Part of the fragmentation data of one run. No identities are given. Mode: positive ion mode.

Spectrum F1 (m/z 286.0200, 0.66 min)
质荷比	相对强度
281.0183	33
263.0352	43
263.0075	999
244.9968	762
244.9732	36
237.0294	125
226.9862	81
219.0176	328
205.0023	93
201.0077	257
191.0212	56
186.9921	190
182.9966	71
175.0276	84
173.0124	326
168.9810	67
158.9966	31
155.0017	196
88.9911	34

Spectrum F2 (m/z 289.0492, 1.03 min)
质荷比	相对强度
279.0650	322
261.0544	999
243.0444	62
235.0754	71
217.0648	168
215.0490	75
192.0332	88
174.0232	43
166.0503	100
139.0393	47

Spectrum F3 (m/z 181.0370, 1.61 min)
质荷比	相对强度
181.0370	999
166.0136	862
111.9681	183

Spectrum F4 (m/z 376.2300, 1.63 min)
质荷比	相对强度
376.2344	471
334.5924	60
222.5239	60
168.5717	63
123.1174	117
102.0914	999
79.7239	54

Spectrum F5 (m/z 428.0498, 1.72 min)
质荷比	相对强度
340.0334	185
322.0229	382
298.0226	342
282.0291	128
280.0125	389
264.0177	170
258.0283	226
242.0333	99
240.0180	999
236.0237	32
224.0236	196
222.0079	200
212.0226	31
210.0068	31
84.9598	79

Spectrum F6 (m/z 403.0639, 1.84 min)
质荷比	相对强度
403.0623	60
330.8623	31
315.9116	35
227.0162	999
199.0371	140
177.0551	188
147.0049	38
145.0278	46
86.0966	114

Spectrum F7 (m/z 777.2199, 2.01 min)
质荷比	相对强度
242.0658	174
224.0555	913
212.0554	315
196.0604	603
194.0448	999
181.0369	129
166.0499	908
153.0544	62
138.0549	41
137.0472	56
123.0440	51
110.0600	49
95.0491	32

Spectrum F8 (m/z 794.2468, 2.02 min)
质荷比	相对强度
242.0659	478
224.0555	999
212.0554	102
196.0605	607
194.0449	182
181.0369	109
166.0499	159
153.0545	50
137.0472	33

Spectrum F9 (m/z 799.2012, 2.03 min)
质荷比	相对强度
426.1010	999
409.0990	34
396.0903	146
246.0371	33
231.0476	447
218.0427	34
203.0526	169
191.0554	125
185.0422	686

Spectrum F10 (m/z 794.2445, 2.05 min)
质荷比	相对强度
242.0660	541
224.0556	999
212.0554	114
196.0605	562
194.0450	155
181.0371	101
166.0499	148
153.0546	44

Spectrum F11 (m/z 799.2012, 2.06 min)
质荷比	相对强度
426.1009	999
409.0998	36
396.0901	135
246.0368	31
231.0476	426
203.0529	157
191.0554	108
185.0422	663

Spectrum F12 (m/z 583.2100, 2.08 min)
质荷比	相对强度
258.0281	54
242.0661	202
240.0172	64
224.0555	999
217.0309	68
212.0392	87
203.0338	79
196.0604	513
189.0362	139
181.0370	131
166.0495	53
165.0423	45
145.0495	112
85.0285	125

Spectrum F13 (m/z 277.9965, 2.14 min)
质荷比	相对强度
277.9969	78
240.0181	39
120.9809	70
102.9703	193
84.9599	999

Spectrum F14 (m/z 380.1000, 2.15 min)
质荷比	相对强度
380.0957	999
349.0775	618
218.0415	148
201.0371	105
186.0502	283
185.0426	179
170.0215	179
169.0474	427
168.0396	58
158.0554	124
157.0476	317
156.0397	102
141.0524	282
128.0444	207
127.0366	206
125.0211	247
114.0290	92
113.0210	276
97.0262	277
96.0182	274
95.0104	261
83.0105	94

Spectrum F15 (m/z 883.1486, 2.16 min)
质荷比	相对强度
360.0397	47
296.0075	206
277.9971	245
268.0137	54
258.0284	323
242.0340	135
241.0029	73
240.0182	504
227.0100	34
224.0235	287
222.9917	78
222.0073	31
215.0230	51
214.0151	131
212.0232	142
209.0003	48
194.0129	205
185.0124	76
120.9809	84
102.9703	221
84.9599	999

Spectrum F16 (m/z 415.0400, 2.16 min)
质荷比	相对强度
405.0618	56
387.0504	147
369.0393	93
357.0523	57
286.0231	289
268.0128	821
258.0287	403
250.0024	65
240.0182	621
222.0080	60
212.0229	74
194.0123	78
120.9809	42
102.9703	132
84.9599	999

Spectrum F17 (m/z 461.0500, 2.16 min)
质荷比	相对强度
387.0501	201
369.0421	148
296.0072	599
277.9974	933
268.9968	186
268.0132	165
258.0285	427
250.0038	63
242.0335	535
241.0247	67
240.0178	672
228.0186	186
227.0102	148
224.0233	809
215.0223	366
214.0147	184
212.0231	201
208.9997	241
197.0127	76
194.0128	270
102.9703	276
84.9599	999

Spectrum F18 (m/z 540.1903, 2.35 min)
质荷比	相对强度
358.9924	39
223.0437	34
209.0811	999
181.0860	325
177.0549	370
166.9631	42
153.0920	150
149.0600	405
125.0596	37
121.0646	146
106.0415	92
93.0337	141

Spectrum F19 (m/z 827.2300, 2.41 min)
质荷比	相对强度
584.2979	55
440.1179	334
410.1037	92
409.0986	999
379.0864	339
358.0749	49
291.9341	53
246.0374	279
231.0478	199
230.0440	75
186.0506	81
185.0417	355
169.0475	215
160.0020	46
158.0550	50
157.0471	51
141.0529	55
113.0208	74
109.9019	47
101.0831	41
96.0183	78

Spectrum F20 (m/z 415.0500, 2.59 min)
质荷比	相对强度
286.0236	230
268.0127	687
261.9227	58
258.0294	87
240.0176	97
238.1628	69
102.9707	82
90.9764	59
90.9623	54
84.9597	999
75.0725	51

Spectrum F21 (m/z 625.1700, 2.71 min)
质荷比	相对强度
317.0651	999
299.0125	34
282.2801	36
205.0479	231
200.2223	33
85.0286	79

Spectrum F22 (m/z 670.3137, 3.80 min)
质荷比	相对强度
462.1913	453
351.0865	344
325.1068	999
323.0931	32
307.0959	447
293.0798	250
292.0720	37
265.0862	115
201.0547	42
121.0650	97

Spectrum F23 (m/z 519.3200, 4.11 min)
质荷比	相对强度
519.3182	999
483.3421	101
419.2302	227
384.0509	52
162.7955	44
136.0524	424

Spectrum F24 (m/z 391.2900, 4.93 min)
质荷比	相对强度
167.0337	107
149.0234	999
87.0442	30

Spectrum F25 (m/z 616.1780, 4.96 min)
质荷比	相对强度
616.1772	999
557.1638	504
498.1490	121

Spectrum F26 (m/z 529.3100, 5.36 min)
质荷比	相对强度
280.1528	35
270.1341	49
210.1130	152
177.0547	999
145.0284	232
133.0863	45
89.0599	95

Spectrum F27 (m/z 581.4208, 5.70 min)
质荷比	相对强度
581.4153	221
521.3964	999
497.3565	193
409.2704	364
367.2230	344
363.2636	87
343.1870	320
342.1801	107
336.1997	442
335.2693	109
335.1961	369
325.2120	585
318.1887	304
317.1859	235
311.1598	99
307.2012	496
269.1497	311
251.1386	322
245.0799	82
223.1442	407
205.1701	256
205.1338	211

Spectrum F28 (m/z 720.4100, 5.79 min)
质荷比	相对强度
622.4890	32
357.2063	235
342.2194	100
340.2044	37
339.1971	41
325.1777	87
315.1586	999
314.1493	30
313.1424	34
300.1354	202
297.1483	44
273.1118	240
258.0887	42
255.0989	30
179.1059	138
178.0993	115
149.0963	32

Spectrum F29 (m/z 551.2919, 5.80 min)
质荷比	相对强度
491.3336	287
439.2317	177
379.2104	54
357.2055	135
339.1967	471
329.1396	138
325.1794	55
225.1240	236
207.0648	58
197.1291	135
195.1021	407
194.0900	52
193.0858	790
185.0809	999
179.1188	128
179.1052	211
167.1070	63
167.0704	368
165.0908	211
153.0909	68
139.0754	350
121.0649	145

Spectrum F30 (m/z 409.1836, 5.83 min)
质荷比	相对强度
297.1671	77
204.0879	221
172.1155	999
116.0529	779
89.0419	54

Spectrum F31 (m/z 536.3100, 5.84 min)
质荷比	相对强度
536.3082	92
519.2744	757
504.2748	138
491.2772	178
477.2271	94
462.2525	103
449.2317	112
356.1996	123
342.2193	677
327.1955	168
326.1838	107
316.1631	141
315.1576	185
313.1433	92
285.1477	122
195.1011	137
180.1097	103
179.1066	300
178.0989	999
164.1199	93
163.0755	263
149.0960	177

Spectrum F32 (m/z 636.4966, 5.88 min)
质荷比	相对强度
335.1964	999
317.1856	590
290.1748	88
289.1910	547
271.1797	70
262.1793	181
251.1385	57
244.1698	111
219.1492	33
205.1705	121
87.0442	79
85.0285	31

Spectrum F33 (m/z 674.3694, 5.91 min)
质荷比	相对强度
612.9001	67
505.1774	77
347.1205	60
342.2187	262
325.1816	72
315.1564	150
315.1230	999
285.1460	97
278.2509	74
201.9960	66

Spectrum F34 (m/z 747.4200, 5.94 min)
质荷比	相对强度
520.3185	873
358.2099	252
357.2057	114
316.1625	518
315.1575	999
314.1499	397
313.1440	183
301.1386	230
300.1340	237
285.1110	74
274.1158	259
273.1119	431
272.1053	65
258.0883	69
195.1016	94
179.1065	248
177.0907	273
163.1131	83
151.0749	61
149.0959	238
100.0109	45

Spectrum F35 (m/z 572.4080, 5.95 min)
质荷比	相对强度
460.2622	58
441.1611	52
369.1931	107
355.1890	50
351.1799	83
295.1180	266
253.1054	64
239.0544	428
221.0451	999
213.2377	42
179.0342	284
149.0601	262
137.1200	46
125.0233	96
99.1247	44

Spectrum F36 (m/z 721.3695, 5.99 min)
质荷比	相对强度
721.3710	853
557.2883	999
543.2706	156
537.2890	33
514.3168	31
379.1894	415
378.1799	44
365.1729	63

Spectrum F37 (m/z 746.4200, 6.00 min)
质荷比	相对强度
669.3458	112
665.5952	57
532.2812	247
401.3523	40
384.3259	154
357.2058	609
342.1818	107
327.1570	42
315.1933	52
315.1585	999
314.1504	353
313.1421	105
300.1355	382
299.1264	96
273.1117	380
258.0893	104
195.1013	41
193.1227	185
179.1071	375
178.0987	62
175.1129	44
137.0963	47

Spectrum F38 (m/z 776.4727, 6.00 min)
质荷比	相对强度
735.3847	166
707.4767	48
557.2883	55
513.4455	46
503.2795	999
484.3813	51
411.3605	56
357.2066	86
344.6761	47
315.1581	240
300.1353	45
273.3106	40
273.1129	53
195.1018	700
177.0911	86
167.1062	85
165.0901	53
149.0958	51
135.0801	51
102.9777	41

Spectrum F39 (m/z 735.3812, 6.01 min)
质荷比	相对强度
557.2888	999
527.2390	83
397.1985	70
380.1969	480
378.1807	319
365.1723	77
274.2212	63
134.9825	97
97.9820	53

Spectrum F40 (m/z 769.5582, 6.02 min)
质荷比	相对强度
408.2379	309
352.1757	899
334.1649	999
316.1539	181
306.1691	268
298.1429	71
288.1591	408
270.1490	276
261.1490	80
260.1638	219
244.1694	31
243.1380	121
242.1540	246

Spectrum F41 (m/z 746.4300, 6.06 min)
质荷比	相对强度
520.3292	40
357.2071	338
325.1801	38
315.1936	59
315.1585	999
314.1499	533
313.1433	132
300.1347	347
299.1275	57
287.1630	46
273.1110	367
272.1044	129
258.0878	57
219.1371	33
195.1012	281
179.1064	213
177.1274	737
177.0915	316
165.0905	33
149.0965	151
147.0805	39
135.0796	37

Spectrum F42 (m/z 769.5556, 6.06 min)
质荷比	相对强度
462.4738	49
430.2965	49
408.2372	150
352.1762	999
334.1648	939
316.1540	187
306.1679	71
298.1447	67
289.1415	56
288.1595	243
270.1491	218
263.8003	54
260.1644	98
250.7421	44
243.1382	79
242.1534	199
195.0027	199
179.0708	47
162.8445	47
158.0524	43
111.0716	40

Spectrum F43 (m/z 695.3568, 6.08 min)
质荷比	相对强度
695.3562	999
597.4833	258
192.2038	58
90.9289	54

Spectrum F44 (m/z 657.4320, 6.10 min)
质荷比	相对强度
657.4340	999
532.8735	53
464.3622	50
463.3210	191
431.9757	46
387.2476	51
255.3113	45
195.1008	174
82.8860	41

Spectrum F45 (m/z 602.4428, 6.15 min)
质荷比	相对强度
602.4391	999
593.4716	31
575.7394	36
490.3082	116
450.9782	32
283.0164	28
269.1017	114
255.0860	68
237.0767	41
227.0920	120
223.0975	37
214.9520	29
209.0813	147
191.0689	50
176.0464	28
169.0877	28
165.0912	47
163.0758	114
152.1455	31

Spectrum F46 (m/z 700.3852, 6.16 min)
质荷比	相对强度
425.6870	48
357.1680	59
354.1814	83
340.2034	999
339.1956	667
325.1793	371
316.1663	67
315.1563	203
301.1384	74
300.1346	58
297.1480	526
283.1324	313
241.0856	180
119.0853	47
91.9307	40

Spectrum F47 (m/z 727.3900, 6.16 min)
质荷比	相对强度
411.2153	89
371.1859	999
341.1756	74
329.1382	395
197.0805	299
195.1018	58
191.9857	52
179.0700	65
151.0756	109
138.0322	51
123.0803	86

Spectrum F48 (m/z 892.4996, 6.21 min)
质荷比	相对强度
739.5928	41
573.0635	44
543.9979	41
505.2597	353
477.2621	56
445.1917	44
436.3866	47
343.2268	44
342.2189	84
326.1508	53
325.1421	67
315.1584	168
314.1492	82
300.1342	77
285.1484	84
271.0968	50
261.7583	39
179.1068	999
178.0986	62
151.1127	41
151.0755	66
119.0859	39

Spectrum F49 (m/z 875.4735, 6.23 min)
质荷比	相对强度
812.5565	51
517.2621	155
505.2591	74
477.2650	54
464.8610	52
435.2145	58
421.2400	68
342.2234	64
340.2030	75
325.1786	60
325.1428	65
315.1572	73
314.1517	82
313.1434	73
297.1475	155
285.1476	67
283.0999	50
255.1009	66
179.1067	999
178.0990	101
151.0755	63
149.0963	61

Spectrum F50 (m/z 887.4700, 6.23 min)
质荷比	相对强度
887.4681	497
557.2862	64
531.2756	45
378.1805	598
363.1568	171
356.1988	42
355.1924	68
353.1720	46
340.2037	274
339.1950	577
329.1368	43
325.1796	142
313.1433	58
297.1479	219
195.1018	999
179.1069	68
177.0918	224
167.1067	143
165.0911	162
149.0961	251
137.0599	44
135.0803	129

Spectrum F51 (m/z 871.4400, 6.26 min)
质荷比	相对强度
871.4413	547
827.4496	37
689.2384	31
340.2033	685
339.1961	687
339.1566	32
325.1793	128
309.1859	96
298.1553	100
297.1481	999
297.1160	43
283.1325	183
241.0861	41
184.0729	33

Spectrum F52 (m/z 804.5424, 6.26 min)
质荷比	相对强度
745.4779	67
736.5345	999
621.4879	103
146.9821	148
86.0964	58

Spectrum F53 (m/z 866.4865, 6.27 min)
质荷比	相对强度
811.9888	55
537.5643	53
519.2723	58
351.2893	47
340.2034	999
339.1964	566
325.1796	400
298.1554	61
297.1476	370
286.8972	47
283.1327	297
241.0863	69
184.8607	49

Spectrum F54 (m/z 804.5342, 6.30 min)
质荷比	相对强度
774.0126	37
745.4780	129
736.5338	999
643.3316	38
621.4895	244
599.5002	48
520.6826	36
146.9816	344
139.0476	33
129.9952	31
127.1520	33
95.0854	47
86.0966	189

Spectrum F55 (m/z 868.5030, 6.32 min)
质荷比	相对强度
800.5380	62
676.6813	52
656.3718	999
478.2742	74
373.2032	64
356.1981	361
331.1534	389
330.1455	87
325.1779	75
315.1588	285
314.1512	298
313.1425	58
289.1072	86
273.1120	214
272.1059	66
246.0427	49
198.0874	48
195.1016	704
179.1069	61
177.0914	184
167.1065	51
149.0965	97

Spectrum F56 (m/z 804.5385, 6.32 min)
质荷比	相对强度
804.5491	137
745.4802	107
736.5347	999
621.4894	273
146.9820	376
86.0966	151

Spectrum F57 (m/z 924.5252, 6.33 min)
质荷比	相对强度
493.2552	30
356.2428	33
356.1987	999
341.1751	117
340.2039	32
314.1516	38
301.1423	46
195.1014	118
179.1059	191

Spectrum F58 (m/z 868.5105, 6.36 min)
质荷比	相对强度
800.5342	129
757.3077	35
520.3162	58
342.2199	44
331.1530	34
329.1356	52
325.1798	999
315.1575	42
314.1511	56
313.1441	61
304.1685	37
299.1630	55
289.1081	51
274.0838	48
195.1019	42
179.1065	39
178.0986	76
169.1783	34
169.0499	496
141.0545	72

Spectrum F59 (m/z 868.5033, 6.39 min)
质荷比	相对强度
603.5088	61
556.2496	67
520.3167	187
342.2183	181
331.1533	281
330.1454	105
325.1797	999
315.1590	107
314.1491	63
313.1431	592
299.1631	70
289.1067	378
285.1481	299
274.0822	69
273.1109	74
271.0965	108
195.1005	66
179.1061	387
178.0988	174
169.0494	426
149.0964	70
141.0542	65

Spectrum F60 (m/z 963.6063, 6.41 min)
质荷比	相对强度
963.5990	999
683.3597	249
541.6705	77
521.3100	117
304.7304	67
293.9597	67
266.7036	77
232.0288	75
139.1387	59

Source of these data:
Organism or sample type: Zea mays, Bacillus subtilis
MS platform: Q-Exactive
Preparation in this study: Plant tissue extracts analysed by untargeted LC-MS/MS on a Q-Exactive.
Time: time point T4
Material: root
Study: Corn Time Laps II
